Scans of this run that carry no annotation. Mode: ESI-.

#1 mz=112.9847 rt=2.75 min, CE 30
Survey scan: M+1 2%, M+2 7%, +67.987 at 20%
112.985: 3%
68.995: 100%

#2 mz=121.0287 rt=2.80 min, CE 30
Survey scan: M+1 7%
121.029: 100%
119.000: 2%
93.034: 5%
61.987: 2%

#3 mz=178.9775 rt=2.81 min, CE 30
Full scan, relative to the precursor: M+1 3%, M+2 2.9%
178.978: 10%
134.987: 100%
104.927: 7%
90.997: 71%

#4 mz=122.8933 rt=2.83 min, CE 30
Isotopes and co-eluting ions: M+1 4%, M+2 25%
122.894: 94%
105.935: 12%
95.013: 27%
94.992: 52%
94.980: 12%
89.926: 10%
87.924: 51%
78.997: 100%

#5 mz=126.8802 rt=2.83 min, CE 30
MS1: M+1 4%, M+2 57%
126.880: 100%
98.633: 7%
97.422: 7%
83.049: 8%
66.448: 7%
58.294: 6%
56.281: 6%
53.155: 6%

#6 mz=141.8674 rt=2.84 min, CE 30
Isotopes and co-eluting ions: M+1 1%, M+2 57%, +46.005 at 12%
141.867: 100%
123.901: 40%
108.617: 5%
89.648: 5%
64.236: 5%
62.250: 5%
53.197: 5%
50.467: 4%

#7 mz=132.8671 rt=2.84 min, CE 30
132.867: 100%
115.003: 2%
112.365: 2%
104.985: 2%
83.651: 2%
69.838: 2%
52.264: 1%
50.260: 1%

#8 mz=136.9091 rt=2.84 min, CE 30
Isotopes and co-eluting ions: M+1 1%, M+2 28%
93.034: 28%
92.919: 100%
87.925: 5%
80.989: 3%
72.926: 2%

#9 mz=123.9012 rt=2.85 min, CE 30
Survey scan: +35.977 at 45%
123.901: 15%
105.935: 54%
94.992: 16%
87.924: 100%
80.992: 15%
79.982: 9%
79.112: 10%
78.997: 13%
56.071: 11%

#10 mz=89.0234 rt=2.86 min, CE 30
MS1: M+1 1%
89.023: 100%
71.013: 2%
59.013: 4%
58.084: 2%
58.058: 2%
54.039: 2%
52.969: 2%

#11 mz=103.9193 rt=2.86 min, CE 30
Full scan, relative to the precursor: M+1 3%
103.919: 100%
87.924: 11%
60.916: 2%
54.985: 2%

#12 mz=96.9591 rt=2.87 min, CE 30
96.959: 100%
79.956: 6%
78.958: 14%

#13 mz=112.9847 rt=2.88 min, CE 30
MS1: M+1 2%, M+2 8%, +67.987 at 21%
112.984: 2%
68.995: 100%

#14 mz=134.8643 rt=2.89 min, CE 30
134.865: 100%
97.116: 2%
93.034: 2%
91.922: 3%
90.997: 15%
90.924: 4%

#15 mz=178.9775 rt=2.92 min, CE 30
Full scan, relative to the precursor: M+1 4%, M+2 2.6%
178.978: 10%
134.987: 100%
104.927: 5%
90.997: 72%

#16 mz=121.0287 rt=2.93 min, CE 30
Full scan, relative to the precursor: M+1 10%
121.029: 100%
117.006: 3%
93.033: 14%
61.987: 4%

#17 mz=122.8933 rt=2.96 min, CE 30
122.894: 100%
95.013: 42%
94.992: 24%
87.924: 50%
83.883: 10%
78.997: 95%
76.969: 11%

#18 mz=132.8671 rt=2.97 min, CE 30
132.867: 100%
74.946: 2%
72.977: 2%
71.012: 2%

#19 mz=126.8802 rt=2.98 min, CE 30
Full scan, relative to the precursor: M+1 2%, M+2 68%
126.880: 100%
83.049: 6%
61.085: 5%

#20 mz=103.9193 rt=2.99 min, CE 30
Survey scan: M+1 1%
103.919: 100%
101.859: 2%
87.924: 5%
50.957: 2%

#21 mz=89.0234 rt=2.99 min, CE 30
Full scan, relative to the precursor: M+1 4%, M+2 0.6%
89.023: 100%
82.815: 2%
82.618: 2%
60.130: 2%

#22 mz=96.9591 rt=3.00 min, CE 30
96.959: 100%
79.956: 5%
78.958: 14%

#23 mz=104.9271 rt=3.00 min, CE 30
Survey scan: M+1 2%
104.927: 100%
98.157: 7%
93.498: 6%
93.383: 6%
91.141: 6%
89.386: 6%
87.924: 64%
79.586: 6%
77.584: 6%
76.768: 6%
63.571: 7%
60.771: 6%
60.350: 5%
57.955: 7%

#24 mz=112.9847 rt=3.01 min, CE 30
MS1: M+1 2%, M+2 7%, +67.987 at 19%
112.985: 2%
68.994: 100%

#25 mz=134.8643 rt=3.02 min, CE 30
134.865: 100%
129.912: 2%
104.927: 2%
91.922: 2%
90.997: 20%
90.924: 3%
71.978: 2%

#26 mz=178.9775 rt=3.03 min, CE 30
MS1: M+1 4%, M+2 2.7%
178.978: 10%
134.987: 100%
104.927: 6%
90.997: 67%

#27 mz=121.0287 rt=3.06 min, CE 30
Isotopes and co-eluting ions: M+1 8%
121.029: 100%
93.033: 13%
90.941: 3%
75.063: 3%
61.987: 3%
53.954: 3%

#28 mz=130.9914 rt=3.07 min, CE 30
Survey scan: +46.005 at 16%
102.988: 8%
87.044: 3%
85.065: 6%
61.987: 100%

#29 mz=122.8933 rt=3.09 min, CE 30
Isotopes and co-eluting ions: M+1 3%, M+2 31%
122.893: 100%
105.935: 19%
95.013: 44%
94.992: 57%
87.924: 19%
78.997: 75%
74.104: 8%
69.967: 8%
60.888: 9%

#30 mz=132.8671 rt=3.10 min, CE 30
132.867: 100%
85.818: 2%
85.254: 2%
68.217: 2%
65.558: 2%
53.793: 1%
50.276: 1%

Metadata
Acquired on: Thermo Q Exactive Orbitrap
Method: negative mode, reversed phase
Run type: pooled QC
Sample: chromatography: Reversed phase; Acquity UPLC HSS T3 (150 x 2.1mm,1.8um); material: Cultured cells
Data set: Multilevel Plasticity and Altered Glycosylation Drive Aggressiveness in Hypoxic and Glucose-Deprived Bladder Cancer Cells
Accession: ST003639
